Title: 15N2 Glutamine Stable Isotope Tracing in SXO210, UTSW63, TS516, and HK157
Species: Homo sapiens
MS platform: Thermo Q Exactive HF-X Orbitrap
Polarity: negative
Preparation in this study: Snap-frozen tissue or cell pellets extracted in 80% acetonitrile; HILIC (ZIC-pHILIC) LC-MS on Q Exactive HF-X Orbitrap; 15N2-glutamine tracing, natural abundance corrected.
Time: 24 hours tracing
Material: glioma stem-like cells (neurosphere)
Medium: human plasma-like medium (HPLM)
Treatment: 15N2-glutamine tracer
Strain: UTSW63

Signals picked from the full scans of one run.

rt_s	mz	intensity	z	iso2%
513	74.962	3.7e4	-	-
514	210.931	3.2e5	-	-
514	286.912	1.4e5	-	-
514	144.066	1.0e5	-	-
514	173.045	6.4e4	-	-
514	239.016	5.7e4	-	-
514	129.032	5.5e4	-	-
514	198.002	5.2e4	-	-
514	224.989	4.2e4	-	-
514	236.105	3.9e4	-	-
514	234.921	3.9e4	-	-
514	195.906	3.2e4	-	-
516	217.989	2.8e5	-	-
516	197.970	2.0e5	-	-
516	145.050	1.7e5	-	-
516	300.049	1.6e5	-	-
516	325.999	1.2e5	-	-
516	301.046	9.2e4	-	-
516	170.046	6.6e4	-	-
516	423.977	4.6e4	-	-
516	261.996	4.4e4	-	-
516	211.931	4.0e4	-	-
516	492.031	3.9e4	-	-
516	87.020	3.8e4	-	-
516	343.944	3.7e4	-	-
516	289.964	3.6e4	-	-
516	215.021	3.1e4	-	-
516	239.968	3.1e4	-	-
517	303.012	3.5e5	1	-
517	318.986	1.8e5	-	-
517	281.031	1.8e5	-	-
517	295.966	1.6e5	-	-
517	341.973	1.6e5	-	-
517	275.125	1.2e5	-	-
517	99.045	1.1e5	-	-
517	161.993	1.1e5	-	-
517	209.934	8.9e4	-	-
517	321.962	7.6e4	-	-
517	137.003	6.6e4	-	-
517	199.967	6.5e4	-	-
517	320.075	6.3e4	-	-
517	279.000	6.1e4	-	-
517	213.944	5.9e4	-	-
517	265.019	5.3e4	-	-
517	385.016	5.2e4	-	-
517	362.950	4.8e4	-	-
517	258.038	4.7e4	-	-
517	237.091	4.0e4	-	-
517	346.976	3.7e4	-	-
517	403.911	3.6e4	-	-
517	399.940	3.5e4	-	-
518	222.015	5.6e5	-	-
518	237.988	1.6e5	-	-
518	319.991	8.6e4	-	-
518	357.947	8.4e4	-	-
518	259.970	7.3e4	-	-
518	243.996	6.8e4	-	-
518	132.982	4.6e4	-	-
518	142.016	4.5e4	-	-
518	408.002	4.4e4	-	-
518	237.055	3.6e4	-	-
518	297.153	3.6e4	-	-
518	177.967	3.4e4	-	-
518	223.994	3.2e4	-	-
519	253.050	9.2e4	-	-
519	200.976	5.7e4	-	-
519	332.974	4.2e4	-	-
519	317.929	4.0e4	-	-
519	78.946	3.6e4	-	-
519	301.955	3.5e4	-	-
519	199.134	3.3e4	-	-
519	118.051	3.3e4	-	-
520	235.953	1.6e5	-	-
520	182.020	8.3e4	-	-
520	139.982	5.7e4	-	-
520	233.924	5.6e4	-	-
520	169.031	4.5e4	-	-
520	254.047	4.3e4	-	-
520	101.080	3.8e4	-	-
520	203.023	3.7e4	-	-
520	157.999	3.3e4	-	-
521	134.047	1.4e5	-	-
521	170.997	6.3e4	-	-
521	85.999	4.8e4	-	-
521	99.020	4.8e4	-	-
521	214.974	3.8e4	-	-
521	89.026	3.5e4	-	-
521	135.030	3.4e4	-	-
521	94.993	3.3e4	-	-
521	348.038	3.2e4	-	-
521	182.988	3.2e4	-	-
521	345.999	3.1e4	-	-
523	221.012	1.4e5	-	-
523	242.051	1.3e5	-	-
523	179.051	1.1e5	-	-
523	163.061	1.1e5	-	-
523	284.029	6.2e4	-	-
523	239.081	6.1e4	-	-
523	478.042	5.3e4	-	-
523	93.034	5.2e4	-	-
